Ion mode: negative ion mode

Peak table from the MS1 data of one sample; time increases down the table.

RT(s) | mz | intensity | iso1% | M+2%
353 | 637.161 | 5.0e4 | - | -
353 | 373.099 | 4.3e4 | - | -
353 | 179.056 | 4.2e4 | - | -
353 | 365.049 | 4.0e4 | - | -
353 | 487.107 | 3.6e4 | - | -
353 | 1030.288 | 3.0e4 | - | -
355 | 225.062 | 1.7e5 | - | -
355 | 688.172 | 1.1e5 | - | -
355 | 346.056 | 6.7e4 | - | -
355 | 786.149 | 5.5e4 | - | -
355 | 567.178 | 3.5e4 | - | -
355 | 269.051 | 3.1e4 | - | -
356 | 526.119 | 9.4e4 | - | -
356 | 665.145 | 7.8e4 | - | -
356 | 503.092 | 4.9e4 | - | -
356 | 405.125 | 3.6e4 | - | -
358 | 223.046 | 8.9e4 | - | -
358 | 593.030 | 5.9e4 | - | -
358 | 323.029 | 5.8e4 | - | -
358 | 755.083 | 5.1e4 | - | -
359 | 292.923 | 2.9e4 | - | -
361 | 531.030 | 3.2e4 | - | -
363 | 643.174 | 1.3e5 | 28 | 7
363 | 741.151 | 5.8e4 | 28 | -
365 | 371.120 | 1.8e5 | 12 | -
365 | 191.056 | 1.1e5 | - | -
365 | 289.033 | 4.0e4 | - | -
365 | 383.120 | 3.7e4 | - | -
365 | 533.173 | 3.7e4 | - | -
368 | 611.146 | 9.7e4 | 25 | -
368 | 709.124 | 2.9e4 | - | -
369 | 373.077 | 4.1e4 | - | -
369 | 435.078 | 2.8e4 | - | -
371 | 413.058 | 4.8e4 | - | -
371 | 351.058 | 4.0e4 | - | -
376 | 683.168 | 7.0e4 | 21 | -
376 | 647.170 | 5.4e4 | 23 | -
376 | 337.078 | 3.6e4 | - | -
382 | 419.060 | 1.2e5 | 12 | -
382 | 645.120 | 5.7e4 | - | -
382 | 694.163 | 5.4e4 | - | -
382 | 372.071 | 4.7e4 | - | -
382 | 357.060 | 3.9e4 | - | -
382 | 323.029 | 3.1e4 | - | -
384 | 643.174 | 6.6e5 | 27 | 7
384 | 321.083 | 4.4e5 | 12 | 1
384 | 501.147 | 1.3e5 | 21 | -
384 | 741.153 | 1.2e5 | 24 | 7
384 | 663.201 | 9.4e4 | 26 | 8
384 | 545.138 | 8.9e4 | 21 | -
384 | 965.268 | 8.2e4 | 35 | -
384 | 681.131 | 8.1e4 | 27 | -
384 | 665.157 | 6.4e4 | 24 | -
384 | 303.073 | 4.8e4 | 14 | -
384 | 684.143 | 4.0e4 | - | -
384 | 1003.224 | 3.2e4 | - | -
385 | 527.127 | 3.3e4 | - | -
387 | 513.111 | 1.5e5 | - | -
389 | 306.077 | 3.1e4 | - | -
391 | 498.103 | 2.4e5 | 17 | -
393 | 383.046 | 1.3e6 | 13 | 3
393 | 191.020 | 1.2e6 | 6 | 1
393 | 575.073 | 1.3e5 | 17 | -
393 | 191.524 | 6.8e4 | - | -
393 | 767.099 | 5.4e4 | - | -
395 | 1004.186 | 3.8e4 | 41 | -
396 | 812.158 | 5.4e4 | 30 | -
398 | 805.057 | 6.2e4 | 29 | 12
398 | 481.024 | 5.4e4 | 9 | -
398 | 789.084 | 3.7e4 | 24 | -
400 | 613.031 | 2.6e5 | 19 | 7
400 | 405.029 | 2.0e5 | 13 | -
400 | 597.056 | 1.9e5 | 17 | 5
400 | 421.003 | 1.9e5 | 12 | 6
400 | 533.137 | 3.8e4 | 19 | -
400 | 711.009 | 3.5e4 | 16 | 7
402 | 827.040 | 3.3e4 | 23 | 13
402 | 650.988 | 3.1e4 | 21 | -
404 | 635.013 | 5.4e4 | 21 | -
488 | 361.039 | 3.4e4 | 11 | -
493 | 433.061 | 4.7e4 | 13 | 3
496 | 205.035 | 3.3e4 | 7 | -
542 | 498.103 | 1.4e5 | 15 | -
543 | 191.020 | 1.1e6 | - | -
543 | 666.138 | 9.2e4 | 24 | -
543 | 812.157 | 5.3e4 | - | -
547 | 597.056 | 2.9e5 | 20 | 5
547 | 613.033 | 7.4e4 | 23 | -
547 | 613.016 | 5.5e4 | 17 | -
547 | 789.083 | 5.3e4 | 24 | -
547 | 805.054 | 2.9e4 | 26 | -
549 | 405.029 | 2.5e5 | 13 | 3
549 | 421.003 | 7.4e4 | - | -
549 | 619.038 | 5.3e4 | 22 | -
549 | 811.066 | 5.0e4 | 26 | -
550 | 635.013 | 3.5e4 | 21 | -
554 | 419.045 | 5.0e4 | 13 | 2
558 | 205.035 | 3.9e4 | 6 | -
639 | 433.060 | 2.1e5 | 15 | 3
639 | 411.078 | 8.1e4 | 15 | 3
639 | 661.085 | 5.5e4 | 21 | 6
639 | 449.034 | 4.5e4 | 16 | 7
639 | 639.104 | 4.0e4 | 23 | 6
653 | 205.035 | 9.7e4 | - | -
688 | 357.089 | 3.9e4 | 12 | 4
710 | 345.083 | 3.8e4 | 15 | -
834 | 529.304 | 1.2e5 | 29 | 4
851 | 629.185 | 4.7e4 | 28 | 6
1005 | 443.193 | 1.5e5 | 21 | 3
1021 | 477.162 | 3.3e4 | 21 | -
1078 | 817.207 | 7.5e4 | 37 | 11
1078 | 771.201 | 6.7e4 | 34 | 9
1091 | 595.169 | 3.0e4 | 27 | 6
1096 | 343.104 | 4.8e4 | 16 | -
1137 | 817.206 | 4.0e5 | 40 | 12
1137 | 771.200 | 3.0e5 | 37 | 10
1137 | 885.195 | 6.3e4 | 39 | 12
1156 | 371.099 | 8.7e4 | 16 | 2
1156 | 393.081 | 4.1e4 | 17 | 2
1156 | 679.189 | 4.1e4 | 31 | 8
1158 | 325.093 | 1.2e5 | 16 | 1
1158 | 651.194 | 4.7e4 | 34 | 7
1168 | 595.168 | 1.2e5 | 29 | 6
1170 | 341.088 | 3.8e4 | 15 | -
1174 | 447.152 | 3.3e4 | 19 | -
1176 | 351.130 | 4.9e4 | 15 | -
1199 | 309.119 | 6.5e4 | 12 | 2
1203 | 353.088 | 1.6e5 | 17 | 1
1215 | 755.206 | 8.7e4 | 36 | 9
1218 | 801.212 | 4.0e4 | 37 | 12
1222 | 554.135 | 8.0e4 | 25 | 4
1234 | 353.088 | 4.2e5 | 17 | 1
1234 | 707.184 | 1.9e5 | 34 | 7
1234 | 421.076 | 7.1e4 | 17 | 2
1234 | 729.166 | 6.4e4 | 34 | 8
1234 | 375.070 | 5.2e4 | 16 | -
1234 | 191.056 | 5.1e4 | 7 | -
1234 | 573.058 | 3.5e4 | 24 | 60
1255 | 554.135 | 3.4e4 | 26 | 4
1257 | 325.093 | 2.9e4 | 15 | -
1262 | 755.206 | 3.9e5 | 35 | 10
1262 | 801.213 | 2.3e5 | 37 | 10
1262 | 869.202 | 6.4e4 | 34 | 10
1272 | 609.148 | 4.9e4 | 30 | 5
1312 | 431.193 | 1.3e5 | 23 | 2
1320 | 759.237 | 1.1e5 | 35 | 9
1327 | 740.200 | 7.6e4 | 35 | 6
1332 | 351.130 | 4.1e4 | 14 | -
1371 | 1145.693 | 3.5e4 | - | -
1381 | 740.200 | 8.3e4 | 36 | 7
1389 | 348.103 | 3.2e4 | - | -
1400 | 641.174 | 7.0e4 | 33 | 7
1400 | 659.397 | 3.6e4 | 37 | -
1411 | 1272.593 | 4.7e4 | 60 | 23
1411 | 658.794 | 3.2e4 | 67 | -
1438 | 1272.589 | 1.0e5 | 64 | 27
1438 | 658.794 | 9.8e4 | 63 | -
1444 | 671.184 | 7.5e4 | 32 | 8
1447 | 771.201 | 3.2e4 | 34 | 9
1507 | 377.183 | 5.3e4 | 17 | 2
1520 | 741.189 | 4.5e5 | 34 | 10
1520 | 855.186 | 3.0e4 | 36 | 10
1524 | 693.353 | 6.6e4 | 38 | 9
1527 | 760.827 | 2.6e5 | 75 | -
1527 | 794.821 | 3.6e4 | 74 | -
1542 | 680.301 | 3.3e4 | 41 | -
1542 | 218.962 | 3.0e4 | - | -
1544 | 760.826 | 4.3e5 | 74 | -
1544 | 794.820 | 5.8e4 | 69 | -
1544 | 714.820 | 4.7e4 | 60 | -
1548 | 679.799 | 5.3e4 | 25 | -
1565 | 809.179 | 1.1e5 | 36 | 9
1567 | 741.188 | 4.0e6 | 34 | 9
1567 | 855.185 | 2.3e5 | 35 | 11
1567 | 370.596 | 1.8e5 | 36 | -
1567 | 777.167 | 9.2e4 | 32 | 29
1567 | 247.066 | 8.8e4 | 29 | -
1567 | 961.162 | 8.1e4 | 46 | 69
1570 | 1315.097 | 8.1e4 | 40 | -
1570 | 875.330 | 3.9e4 | 39 | 14
1571 | 1314.595 | 8.0e5 | 68 | 27
1571 | 679.798 | 3.5e5 | 65 | -
1571 | 1382.590 | 1.7e5 | 68 | 29
1571 | 766.781 | 4.6e4 | 72 | -
1571 | 1348.589 | 4.5e4 | 111 | -
1571 | 657.299 | 3.8e4 | 61 | -
1573 | 713.792 | 4.6e4 | 71 | -
1574 | 471.188 | 5.5e4 | 31 | -
1576 | 447.094 | 2.8e4 | - | -
1578 | 218.962 | 3.0e4 | - | -
1583 | 693.351 | 3.2e5 | 41 | 9
1591 | 392.081 | 2.7e5 | 17 | 4
1591 | 271.061 | 7.9e4 | 15 | -
1591 | 460.069 | 3.5e4 | 19 | -
1591 | 414.063 | 2.9e4 | 19 | -
1595 | 658.794 | 3.1e4 | 70 | -
1598 | 667.799 | 1.8e5 | 68 | -
1598 | 1290.605 | 3.7e4 | 64 | 25
1608 | 577.252 | 2.9e4 | 28 | 5
1621 | 392.081 | 4.4e5 | 18 | 4
1621 | 271.061 | 1.3e5 | 15 | 1
1621 | 785.172 | 8.1e4 | 42 | 10
1621 | 460.069 | 4.8e4 | 18 | 4
1621 | 414.064 | 4.0e4 | 18 | 4
1645 | 598.187 | 4.5e4 | - | -
1647 | 771.202 | 4.4e4 | 38 | -
1647 | 433.115 | 3.1e4 | 17 | -
1651 | 1314.600 | 1.6e5 | 68 | 28
1651 | 725.196 | 1.3e5 | 32 | 11
1651 | 679.799 | 1.3e5 | 63 | -
1654 | 597.183 | 1.6e5 | - | -
1670 | 655.154 | 1.2e5 | 30 | -
1670 | 831.116 | 4.1e4 | 39 | -
1672 | 645.125 | 4.7e4 | 30 | -
1672 | 681.170 | 3.7e4 | 31 | -
1674 | 723.141 | 1.5e5 | 32 | 9
1674 | 677.136 | 8.4e4 | - | -
1686 | 578.146 | 1.9e5 | 27 | 4
1693 | 725.195 | 1.2e6 | 35 | 10
1693 | 771.201 | 5.1e5 | 36 | 9
1693 | 839.190 | 8.7e4 | 35 | 10
1693 | 945.167 | 6.0e4 | 52 | 75
1693 | 761.173 | 5.5e4 | 34 | 33
1693 | 362.599 | 5.4e4 | 32 | -
1693 | 793.184 | 4.0e4 | 35 | 13
1693 | 600.128 | 3.7e4 | 26 | -
1698 | 817.155 | 4.1e4 | 43 | 66
1698 | 477.141 | 3.0e4 | 22 | -
1699 | 597.183 | 1.7e6 | 30 | 7
1699 | 665.172 | 1.7e5 | 32 | 7
1699 | 298.592 | 9.2e4 | 27 | -
1699 | 199.063 | 3.9e4 | 21 | -
1699 | 633.161 | 3.3e4 | 27 | 36
1702 | 760.826 | 3.6e5 | 79 | -
1702 | 794.821 | 5.6e4 | 67 | -
1702 | 714.821 | 4.4e4 | 72 | -
1703 | 847.810 | 3.2e4 | 79 | -
1708 | 791.129 | 3.5e4 | 34 | -
1710 | 641.174 | 8.0e4 | - | -
1710 | 785.112 | 4.9e4 | - | -
1710 | 897.105 | 3.1e4 | - | -
1711 | 723.140 | 4.3e5 | 34 | 9
1711 | 677.135 | 2.7e5 | - | -
1713 | 958.259 | 1.2e5 | 53 | 20
1713 | 1241.287 | 9.5e4 | - | -
1713 | 925.217 | 5.2e4 | - | -
1714 | 914.226 | 2.4e5 | 84 | -
1714 | 645.124 | 2.1e5 | - | -
1714 | 689.074 | 6.4e4 | 36 | 98
1714 | 1329.290 | 2.9e4 | 98 | -
1716 | 1230.296 | 1.1e5 | 130 | -
1716 | 647.120 | 7.1e4 | 27 | -
1716 | 152.288 | 3.6e4 | - | -
1716 | 672.142 | 2.9e4 | - | -
1716 | 609.187 | 2.8e4 | - | -
1717 | 609.146 | 1.6e7 | 30 | 7
1717 | 1219.301 | 2.8e6 | 63 | 22
1717 | 304.574 | 7.5e5 | 31 | -
1717 | 1219.805 | 5.4e5 | 38 | 7
1717 | 203.050 | 3.6e5 | 24 | -
1717 | 609.655 | 1.0e5 | 16 | -
1717 | 1255.282 | 8.9e4 | 58 | 55
1717 | 300.028 | 8.9e4 | - | -
1717 | 1242.290 | 7.4e4 | 30 | -
1717 | 406.442 | 4.4e4 | 60 | -
1717 | 1238.282 | 3.7e4 | 88 | -
1717 | 1242.940 | 3.0e4 | - | -
1719 | 655.153 | 1.2e6 | 31 | 7
1719 | 829.118 | 3.6e5 | 37 | 60
1719 | 646.127 | 6.4e4 | - | -
1719 | 327.578 | 5.0e4 | 25 | -
1719 | 925.719 | 4.1e4 | 56 | -
1719 | 642.177 | 2.9e4 | - | -
1720 | 301.035 | 3.2e4 | - | -
1722 | 1324.979 | 9.9e4 | 107 | -
1722 | 678.138 | 7.8e4 | 29 | -
1722 | 1312.586 | 6.0e4 | 71 | -
1724 | 1336.468 | 2.9e4 | - | -
1725 | 1019.900 | 6.8e4 | 109 | -
1725 | 1476.641 | 5.8e4 | 83 | 34
1725 | 607.131 | 5.1e4 | 31 | -
1725 | 627.194 | 3.0e4 | - | -
1727 | 760.825 | 1.2e6 | 69 | -
1727 | 714.820 | 1.3e5 | 69 | -
1727 | 737.823 | 7.3e4 | 66 | -
1727 | 380.414 | 5.1e4 | 31 | -
1727 | 380.665 | 3.5e4 | - | -
1727 | 1430.642 | 3.0e4 | - | -
1728 | 794.820 | 1.5e5 | 76 | -
1728 | 847.809 | 8.2e4 | 81 | -
1728 | 755.811 | 5.1e4 | 71 | -
1730 | 659.395 | 3.2e4 | - | -
1730 | 1145.689 | 2.9e4 | - | -
1730 | 1094.544 | 2.8e4 | 61 | -
1731 | 447.094 | 4.1e4 | 24 | -
1735 | 521.124 | 4.1e4 | 21 | -
1740 | 1344.612 | 4.4e4 | 71 | 28
1747 | 678.790 | 9.9e4 | 62 | -
1748 | 449.109 | 2.4e5 | 22 | 3
1748 | 1312.580 | 2.0e5 | 77 | -
1748 | 495.115 | 4.1e4 | 25 | -
1748 | 1380.572 | 3.9e4 | 79 | -
1748 | 1314.093 | 3.8e4 | - | -
1748 | 563.102 | 3.1e4 | 34 | -
1748 | 669.079 | 2.9e4 | 39 | 63
1757 | 768.781 | 3.7e4 | - | -
1759 | 694.803 | 7.0e4 | 71 | -
1761 | 1344.609 | 2.1e5 | 60 | 34
1761 | 1332.610 | 9.8e4 | 66 | -
1761 | 1329.603 | 7.0e4 | 122 | -
1761 | 1323.600 | 5.5e4 | 103 | -
1761 | 1291.587 | 3.1e4 | 78 | -
1762 | 688.803 | 7.3e4 | 69 | -
1764 | 831.852 | 3.0e4 | - | -
1765 | 1315.097 | 6.5e5 | 39 | 7
1765 | 1310.079 | 3.9e4 | 54 | -
1765 | 657.551 | 2.9e4 | - | -
1768 | 339.900 | 4.1e4 | - | -
1770 | 766.780 | 1.4e5 | - | -
1770 | 713.792 | 1.1e5 | - | -
1770 | 675.285 | 4.4e4 | 77 | -
1773 | 768.281 | 6.9e4 | 29 | -
1774 | 674.784 | 5.5e4 | - | -
1776 | 533.188 | 8.0e4 | 27 | -
1780 | 714.293 | 7.1e4 | 45 | -
1783 | 831.350 | 4.3e4 | - | -
1784 | 679.797 | 1.1e6 | 71 | -
1784 | 1314.929 | 1.8e5 | - | -
1784 | 1488.564 | 1.3e5 | 70 | -
1784 | 1291.589 | 7.6e4 | 133 | -
1784 | 1337.259 | 6.5e4 | - | -
1784 | 656.795 | 6.4e4 | - | -
1784 | 1350.591 | 6.3e4 | - | -
1787 | 1268.588 | 2.1e5 | 61 | 26
1787 | 1315.261 | 1.8e5 | 29 | -
1787 | 340.151 | 2.8e4 | - | -
1788 | 1332.556 | 3.4e4 | 83 | -
1789 | 1314.591 | 6.9e6 | 77 | 26
1789 | 1315.095 | 2.4e6 | 218 | -
1789 | 1317.604 | 4.9e5 | 25 | 5
1789 | 657.300 | 3.9e5 | 66 | -
1789 | 438.207 | 1.3e5 | 74 | -
1789 | 1315.934 | 1.1e5 | - | -
1789 | 658.054 | 4.2e4 | - | -
1789 | 438.375 | 4.0e4 | 74 | -
1789 | 1293.091 | 4.0e4 | - | -
1791 | 1490.563 | 1.3e5 | 62 | 35
1791 | 657.552 | 1.1e5 | - | -
1791 | 1292.593 | 9.2e4 | - | -
1791 | 1304.562 | 8.0e4 | 78 | 64
1791 | 1309.577 | 6.9e4 | 105 | -
1791 | 1296.002 | 4.0e4 | - | -
1791 | 1372.928 | 3.4e4 | 135 | -
1792 | 1348.590 | 2.7e5 | 121 | -
1792 | 1337.596 | 1.0e5 | 59 | -
1792 | 1401.580 | 9.9e4 | 171 | -
1792 | 1338.262 | 9.3e4 | - | -
1792 | 1337.928 | 9.2e4 | 32 | -
1792 | 1466.654 | 3.9e4 | - | -
1794 | 680.801 | 3.4e5 | 8 | -
1794 | 1382.587 | 2.5e5 | 67 | 31
1794 | 681.302 | 9.4e4 | - | -
1794 | 1436.077 | 3.1e4 | 113 | -
1794 | 1444.556 | 3.0e4 | 75 | -
1795 | 767.282 | 9.1e4 | 115 | -
1795 | 714.293 | 7.2e4 | - | -
1812 | 686.789 | 2.9e4 | 67 | -
1815 | 1284.590 | 4.8e4 | 61 | 25
1819 | 431.099 | 3.7e4 | 21 | -
1823 | 1168.546 | 4.0e4 | 60 | 25
1825 | 1152.550 | 8.1e4 | 56 | 21
1837 | 463.089 | 1.4e5 | 22 | 3
1841 | 1094.541 | 2.8e5 | 58 | 19
1841 | 1162.534 | 5.2e4 | 60 | 22
1845 | 348.103 | 3.2e4 | 16 | -
1856 | 1342.636 | 3.8e4 | 64 | 26
1862 | 1094.541 | 2.4e5 | 56 | 19
1862 | 1145.693 | 4.6e4 | 66 | -
1862 | 1162.533 | 4.6e4 | 56 | 20
1878 | 1110.540 | 5.4e4 | 55 | 21
1879 | 775.135 | 3.7e4 | - | -
1883 | 593.151 | 9.6e6 | 30 | 7
1883 | 1187.315 | 7.9e5 | 64 | 20
1883 | 639.158 | 5.8e5 | 31 | 7
1883 | 890.235 | 4.8e5 | 86 | -
1883 | 296.577 | 4.4e5 | 34 | -
1883 | 813.124 | 3.4e5 | 40 | 64
1883 | 661.141 | 2.9e5 | 33 | 9
1883 | 1187.818 | 2.3e5 | 220 | -
1883 | 197.719 | 2.3e5 | 26 | -
1883 | 942.266 | 9.5e4 | 49 | 18
1883 | 901.226 | 7.5e4 | 94 | -
1883 | 1209.298 | 5.9e4 | 59 | 23
1883 | 673.080 | 5.8e4 | 28 | 87
1883 | 284.033 | 4.8e4 | - | -
1883 | 723.111 | 4.8e4 | 34 | -
1883 | 1190.323 | 4.7e4 | 22 | -
1883 | 285.041 | 4.3e4 | - | -
1883 | 593.657 | 3.7e4 | 17 | -
1883 | 1198.309 | 3.7e4 | 117 | -
